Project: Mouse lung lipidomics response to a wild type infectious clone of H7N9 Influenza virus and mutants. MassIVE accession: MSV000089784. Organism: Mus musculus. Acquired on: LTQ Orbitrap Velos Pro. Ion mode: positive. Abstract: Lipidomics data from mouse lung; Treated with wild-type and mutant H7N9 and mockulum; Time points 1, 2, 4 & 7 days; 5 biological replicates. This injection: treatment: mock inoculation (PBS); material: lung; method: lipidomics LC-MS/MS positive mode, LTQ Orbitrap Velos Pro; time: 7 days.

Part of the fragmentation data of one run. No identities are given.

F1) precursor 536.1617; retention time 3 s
147.065 4
149.044 62
167.054 12
221.083 12
223.062 11
225.041 4
239.093 6
281.050 78
299.060 100
326.964 7
341.016 10
344.975 23
355.069 2
359.027 15
415.035 47
503.102 2

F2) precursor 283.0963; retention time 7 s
173.012 4
191.023 75
201.019 18
283.097 100

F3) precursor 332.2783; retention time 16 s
166.096 10
193.147 11
244.208 9
245.146 21
247.228 23
248.202 12
250.098 79
255.065 13
260.006 18
261.082 77
269.206 21
272.081 24
274.221 14
275.184 23
287.170 57
288.263 31
289.185 60
290.240 18
297.183 12
305.117 21
314.247 52
315.186 100

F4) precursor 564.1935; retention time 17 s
358.312 14
422.475 14
447.853 19
452.089 27
458.053 16
466.335 26
477.022 26
478.957 36
479.953 14
491.571 15
492.788 55
503.218 15
507.347 18
518.600 20
519.684 50
520.915 23
522.006 15
529.422 31
536.819 31
537.659 19
546.059 100
547.255 85

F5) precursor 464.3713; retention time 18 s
219.205 3
274.149 3
291.147 3
358.751 3
377.820 8
379.044 7
383.412 3
384.350 3
393.194 9
401.461 5
404.256 6
418.401 10
419.434 27
420.199 8
421.173 10
422.195 5
435.453 4
437.920 3
446.251 30
447.165 100
448.161 4
455.346 4

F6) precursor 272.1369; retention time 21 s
98.975 8
158.022 6
184.037 5
185.045 4
186.053 8
188.069 3
197.045 2
203.032 3
212.068 100
228.087 24
229.046 4
229.095 76
238.084 2
272.138 34

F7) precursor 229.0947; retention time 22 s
139.987 4
140.995 21
144.019 23
154.003 12
158.022 5
159.006 77
160.037 11
162.029 10
169.026 25
170.034 3
172.025 6
176.008 7
185.025 8
185.045 100
186.053 10
187.037 31
188.047 4
188.068 20
195.017 3
197.032 30
212.068 36
229.095 78

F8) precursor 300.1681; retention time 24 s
98.096 6
169.026 6
182.164 6
201.016 8
212.068 40
228.087 6
229.047 23
229.096 14
229.922 21
238.082 5
239.918 4
240.099 33
256.118 10
257.126 6
259.969 5
266.090 21
268.085 6
271.128 4
274.967 5
283.122 6
298.105 100
300.169 8

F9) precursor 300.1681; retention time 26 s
212.089 3
229.063 100
229.937 4
239.959 7
255.151 2
256.165 3
257.128 17
259.049 5
271.167 3
282.173 3
283.204 12
298.112 3

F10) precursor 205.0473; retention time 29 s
109.077 6
121.144 4
133.054 2
145.060 5
149.093 13
151.097 3
159.065 2
160.113 2
161.048 16
162.073 6
163.897 100
183.222 9
187.104 28
188.148 16

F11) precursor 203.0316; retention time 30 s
116.134 3
133.147 2
142.145 17
143.020 18
147.071 4
149.823 2
159.107 11
161.029 2
161.953 100
175.055 5
184.152 10
185.143 16
186.194 7

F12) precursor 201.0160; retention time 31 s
113.135 2
114.049 21
115.065 4
156.998 2
158.101 4
159.896 100
183.099 13
184.182 4

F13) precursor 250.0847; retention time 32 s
143.107 4
145.059 2
162.153 4
176.116 3
177.008 4
179.163 4
189.038 3
190.046 18
204.074 8
205.016 17
206.012 95
207.015 100
207.781 7
209.028 9
214.137 7
222.137 7
232.220 17
233.209 9

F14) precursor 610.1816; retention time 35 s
149.044 15
167.055 4
221.083 28
225.042 2
239.094 13
266.998 4
281.050 14
285.008 31
299.060 20
344.974 5
355.068 100
400.983 10
415.035 10
418.994 7
425.325 4

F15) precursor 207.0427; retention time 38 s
107.002 4
122.028 7
137.090 7
140.179 4
147.049 10
149.143 8
161.076 3
163.030 35
164.203 12
165.040 5
165.948 9
179.063 11
188.996 100

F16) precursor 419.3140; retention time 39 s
127.104 57
149.097 14
246.146 4
261.188 4
275.137 100
276.228 6
289.142 5
292.303 4
293.185 35
316.064 3
356.270 6
359.084 7
359.928 4
361.015 3
374.294 4
375.034 11
376.223 11
377.088 6
377.919 4
401.136 21
402.209 11
410.493 3

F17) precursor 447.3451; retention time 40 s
141.108 69
149.002 16
289.076 100
307.216 38
337.286 5
343.058 11
347.391 4
358.867 9
361.220 6
376.171 5
384.290 7
385.131 5
387.111 4
397.841 4
401.681 5
403.409 9
412.076 6
420.191 7
429.149 26
430.155 16
431.112 99
432.746 5

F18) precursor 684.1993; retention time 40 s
149.044 47
167.055 11
221.083 39
223.064 7
225.042 40
239.093 20
266.996 6
281.050 15
285.008 36
299.061 23
309.194 3
324.984 10
341.016 48
342.995 5
355.067 34
359.027 100
365.070 3
400.983 16
405.987 3
418.989 7
429.098 4
585.304 4

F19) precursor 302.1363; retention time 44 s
214.063 3
229.047 12
231.063 100
242.113 11
258.114 2
268.086 3
300.100 26
302.136 48

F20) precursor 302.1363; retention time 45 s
230.144 4
231.029 100
231.845 4
239.273 2
242.064 11
256.993 2
258.013 3
259.114 11
259.951 3
261.068 4
273.139 2
284.256 5
285.175 8
292.832 3

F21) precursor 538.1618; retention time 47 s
149.044 90
150.042 11
151.041 21
167.055 15
221.084 15
223.063 12
281.050 67
282.049 28
282.278 14
283.047 75
299.060 78
300.060 32
301.057 100
328.963 6
341.015 7
343.013 12
344.974 14
346.971 30
361.025 16
415.030 9
416.037 11
417.033 76

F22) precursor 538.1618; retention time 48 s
281.069 10
282.135 6
283.059 10
478.058 3
505.125 42
519.838 4
521.144 100
522.259 2

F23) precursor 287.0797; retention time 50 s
97.005 4
111.020 2
135.020 2
149.119 5
177.067 100
201.016 3
205.047 33
225.013 5
227.029 6
227.079 10
244.997 2
259.970 6

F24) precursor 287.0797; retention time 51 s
177.033 100
203.080 3
205.124 34
216.183 3
220.153 3
222.956 4
224.983 3
227.046 87
229.159 6
242.271 7
243.033 3
244.162 8
245.199 5
246.127 14
250.744 3
252.242 3
258.159 3
264.801 3
267.014 3
269.219 16
270.252 28
271.133 3

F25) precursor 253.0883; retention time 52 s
137.120 7
139.159 12
152.006 6
157.019 6
165.069 18
169.169 7
179.134 12
182.139 20
182.940 8
193.087 9
195.126 25
197.108 15
207.180 17
208.153 9
209.044 29
210.045 9
211.118 13
217.156 27
225.206 7
226.059 6
235.219 100
236.032 11

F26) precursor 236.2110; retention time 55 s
73.083 3
81.106 4
151.041 55
152.029 6
159.042 22
163.177 18
165.197 65
166.182 7
176.185 4
177.063 9
177.996 10
179.107 49
180.006 5
191.167 100
192.045 59
193.178 34
195.090 69
201.121 18
209.101 10
218.153 47
219.129 35
220.986 4

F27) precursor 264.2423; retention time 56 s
160.128 4
179.190 3
191.064 23
191.779 5
193.110 100
193.991 6
201.189 3
204.012 6
205.168 3
219.121 14
220.226 5
220.982 7
222.207 3
223.053 3
232.162 3
235.050 14
236.089 6
237.053 3
242.237 5
246.097 22
247.116 17
255.751 4

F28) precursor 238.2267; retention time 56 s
116.967 1
117.971 1
129.979 1
149.013 1
153.027 19
167.153 15
168.014 1
171.037 4
181.033 2
187.882 1
191.878 1
193.169 1
196.010 2
196.038 1
214.894 1
214.929 4
224.924 1
229.922 3
238.227 100

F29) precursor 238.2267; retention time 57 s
124.040 5
151.082 14
153.066 7
163.993 5
167.134 100
168.132 6
177.955 10
178.926 4
182.000 6
183.225 7
191.071 5
193.059 58
194.003 21
195.188 30
196.091 50
197.085 23
198.169 9
202.116 11
202.778 4
210.237 21
220.088 51
221.190 38

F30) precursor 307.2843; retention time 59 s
123.056 7
149.002 13
153.064 46
177.149 12
191.114 9
193.193 9
220.998 40
236.229 40
247.128 24
249.087 15
262.282 33
263.168 14
264.114 29
265.972 19
267.072 9
271.269 18
272.024 7
280.106 12
281.092 8
284.712 11
289.149 100
290.090 45

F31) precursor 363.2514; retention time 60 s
99.112 33
149.046 19
173.992 2
204.995 18
225.064 2
233.273 2
245.971 3
247.104 100
265.173 16
280.172 3
292.230 3
303.140 5
304.130 3
305.187 5
318.359 6
319.133 10
322.028 9
327.272 4
333.017 3
336.094 3
345.114 31
346.131 17

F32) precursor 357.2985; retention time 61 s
113.137 21
114.964 71
132.957 29
181.010 9
227.158 7
245.203 100
269.185 9
270.058 11
275.130 12
286.192 14
295.130 15
297.126 17
300.277 9
312.173 20
313.080 16
315.802 11
321.193 7
322.274 13
330.972 8
339.206 30
340.248 11
343.124 8

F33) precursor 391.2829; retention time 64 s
71.076 12
113.077 38
148.960 81
166.969 25
261.187 22
279.128 100
287.097 3
373.219 4
374.186 3

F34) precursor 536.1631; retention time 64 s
147.065 3
149.044 59
167.055 12
221.083 12
223.063 11
225.042 3
239.093 7
281.050 79
299.060 100
326.964 6
341.017 11
344.975 23
355.067 2
359.027 17
415.035 44
476.868 2
503.105 3

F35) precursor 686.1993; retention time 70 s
221.107 5
268.997 4
341.135 7
342.193 5
343.062 15
355.122 22
356.118 13
357.108 14
371.183 12
406.207 4
428.374 4
429.144 45
430.143 42
431.162 100
431.980 4
447.203 4
501.545 4
619.928 4
626.258 6
637.468 5
667.708 6
668.581 11

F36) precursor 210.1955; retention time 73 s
110.002 3
138.155 3
139.116 31
150.012 42
165.111 100
166.054 8
167.174 8
169.058 6
192.108 12

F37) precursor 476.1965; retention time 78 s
148.887 2
210.146 2
221.060 10
223.090 3
286.103 3
295.140 15
351.190 3
369.049 36
391.920 2
399.403 2
400.650 2
413.307 6
414.270 3
415.383 3
416.182 4
431.414 5
432.057 5
434.905 3
440.236 2
443.284 11
458.246 15
459.200 100

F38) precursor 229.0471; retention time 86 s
111.014 5
113.096 7
114.065 10
116.064 9
123.062 8
143.038 8
156.932 30
169.118 10
173.070 8
175.122 5
182.157 6
183.202 7
185.010 25
185.945 7
187.011 22
187.990 40
193.067 10
197.155 16
201.071 18
210.144 6
211.193 54
212.037 100

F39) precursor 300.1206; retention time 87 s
153.176 4
169.115 6
203.091 5
203.768 5
215.107 5
216.143 5
229.038 100
229.767 8
237.228 4
240.147 33
241.050 5
244.940 4
255.100 19
257.101 28
257.876 5
258.838 8
264.220 6
265.227 9
273.978 4
282.030 24
283.218 52
298.172 21

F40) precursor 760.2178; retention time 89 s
281.055 100
282.082 20
283.038 29
341.096 21
342.179 9
343.034 18
355.144 14
357.069 9
373.040 7
429.232 17
430.164 21
431.165 60
432.124 7
447.339 7
503.124 36
504.184 31
505.158 96
575.599 12
582.532 7
640.346 6
672.357 10
742.650 18

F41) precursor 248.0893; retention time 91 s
187.979 6
203.050 10
204.172 19
204.992 100
206.137 4
230.175 3
231.128 3

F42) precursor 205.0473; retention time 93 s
121.056 10
125.121 7
128.063 3
135.122 7
145.056 18
147.917 7
157.022 3
160.085 16
161.136 20
163.161 21
163.947 100
169.142 5
176.036 3
177.193 7
185.238 3
187.183 31
188.169 23

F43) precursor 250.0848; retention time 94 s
136.111 1
142.991 1
145.006 1
147.022 1
162.015 2
162.032 1
171.022 2
173.037 2
179.153 1
190.045 3
191.153 1
193.169 3
203.012 1
204.014 2
205.009 4
206.029 6
206.095 1
207.024 22
208.076 1
233.057 1
250.084 100

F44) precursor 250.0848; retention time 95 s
123.065 4
141.080 4
161.082 5
162.133 3
164.105 5
165.026 5
176.196 3
179.210 7
190.121 5
191.158 7
193.220 18
204.060 11
205.207 16
206.021 62
206.980 100
214.124 4
220.075 5
221.216 3
222.107 6
228.849 4
232.150 29
233.176 4

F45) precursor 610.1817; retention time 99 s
149.044 16
167.055 3
221.083 27
239.094 12
266.998 4
281.050 14
285.008 27
299.060 19
344.975 4
355.068 100
400.983 12
415.035 9
418.994 7
425.324 4

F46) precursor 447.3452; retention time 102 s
141.107 59
149.118 9
167.169 3
248.944 3
267.081 3
289.127 86
301.293 3
303.232 4
307.187 43
331.182 4
343.114 3
368.885 4
384.821 5
387.200 6
402.491 6
403.154 3
406.051 7
412.347 4
429.133 11
430.376 9
431.154 100
431.926 2

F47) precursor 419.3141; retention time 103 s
85.104 14
127.036 60
148.946 17
151.138 3
219.261 2
265.299 8
275.046 100
293.188 47
334.415 3
335.190 4
336.882 3
348.250 4
356.206 4
359.115 8
363.356 3
374.122 7
375.008 11
377.812 4
383.180 8
401.115 27
402.040 5
403.128 3

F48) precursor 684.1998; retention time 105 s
113.942 3
149.044 46
151.044 4
167.055 12
221.083 45
223.062 6
225.042 45
239.094 23
281.049 20
285.008 43
299.060 26
324.985 9
341.016 62
355.069 35
359.027 100
400.984 14
413.046 3
418.994 7
439.810 3
574.460 4
576.459 4
681.788 3

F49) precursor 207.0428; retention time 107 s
69.053 4
95.094 19
112.098 4
121.008 3
134.124 7
135.066 3
141.117 8
145.028 5
151.118 21
161.163 23
162.211 5
163.214 4
164.088 3
165.083 15
165.990 7
171.091 8
189.190 100
190.230 5

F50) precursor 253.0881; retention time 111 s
123.105 4
125.109 7
127.076 4
139.164 6
153.033 6
174.013 4
175.157 4
177.069 5
191.184 5
193.188 14
195.074 25
195.769 4
197.162 16
207.210 19
209.049 12
210.111 4
211.080 14
211.963 6
217.242 40
225.184 11
235.137 100
236.215 8

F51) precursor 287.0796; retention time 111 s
97.005 3
177.067 100
205.047 11
224.965 2
227.029 4
227.079 4
287.080 75

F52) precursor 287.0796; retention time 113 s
143.141 7
150.129 3
176.978 100
187.025 3
205.087 17
215.154 3
225.057 5
226.114 2
227.015 50
242.246 4
244.229 4
245.196 4
247.035 2
251.136 7
259.259 3
269.312 29
270.184 13

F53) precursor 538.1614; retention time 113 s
149.044 95
150.043 11
151.041 23
167.055 18
221.083 17
223.063 11
225.056 9
281.049 61
282.050 36
283.047 78
299.060 96
300.061 42
301.057 100
343.015 13
344.975 7
345.975 9
346.972 30
361.024 19
415.032 11
416.033 11
417.033 88
505.102 8

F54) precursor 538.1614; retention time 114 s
281.048 14
282.072 5
283.020 15
505.107 49
519.733 5
520.534 11
521.180 100
522.056 3

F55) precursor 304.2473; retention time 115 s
224.925 4
231.043 10
232.173 4
233.002 5
233.058 100
244.114 7
269.078 4
302.098 12

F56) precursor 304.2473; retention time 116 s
101.071 6
167.164 6
191.169 8
195.125 9
215.133 11
215.978 6
218.086 6
231.091 14
232.114 19
232.962 100
241.137 34
243.072 6
244.047 36
246.116 11
249.123 7
259.256 18
260.082 32
261.119 13
263.159 11
267.966 23
286.140 54
287.197 73

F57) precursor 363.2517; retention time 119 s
99.113 47
148.982 17
205.043 5
232.192 2
247.032 100
257.194 2
265.242 9
300.031 6
301.059 4
303.254 6
317.696 3
319.092 2
322.043 3
333.672 2
344.998 21
346.232 3

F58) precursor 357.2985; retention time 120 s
113.148 17
115.071 58
132.941 27
166.179 4
227.126 13
244.113 4
245.200 100
253.230 6
257.069 9
294.198 11
294.998 7
297.012 9
301.311 6
311.383 8
312.239 5
312.995 5
315.124 4
315.889 16
316.750 5
339.119 15
340.018 14
341.134 6

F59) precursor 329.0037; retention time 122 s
171.127 2
175.086 14
177.007 5
209.026 3
250.995 45
252.951 100
254.074 3
255.173 2
268.257 7
269.141 7
284.262 5
285.083 10
286.155 2
287.896 4
310.251 3
311.101 9
312.186 4

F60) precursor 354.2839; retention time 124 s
103.049 100
119.139 3
160.133 2
175.085 87
266.176 3
267.087 8
283.008 5
294.193 4
295.255 2
309.249 16
310.162 6
311.169 2
312.864 4
313.931 6
318.210 6
319.204 4
336.354 18
337.290 38

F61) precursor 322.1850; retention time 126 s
101.098 2
156.892 2
193.239 3
207.116 2
234.034 2
234.930 2
253.014 3
273.869 2
277.078 100
278.006 22
278.968 3
280.871 6
281.839 4
285.960 7
292.954 2
299.257 4
304.119 37
305.120 7

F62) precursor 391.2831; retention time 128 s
71.098 12
113.053 33
148.940 100
166.890 21
261.007 22
279.082 97
279.713 4
373.055 7
374.008 5

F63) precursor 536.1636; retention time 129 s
147.065 4
149.044 57
167.054 13
221.083 13
223.062 11
225.041 3
239.094 7
281.050 78
299.060 100
326.964 6
341.016 10
344.975 24
355.066 3
359.026 15
415.035 48
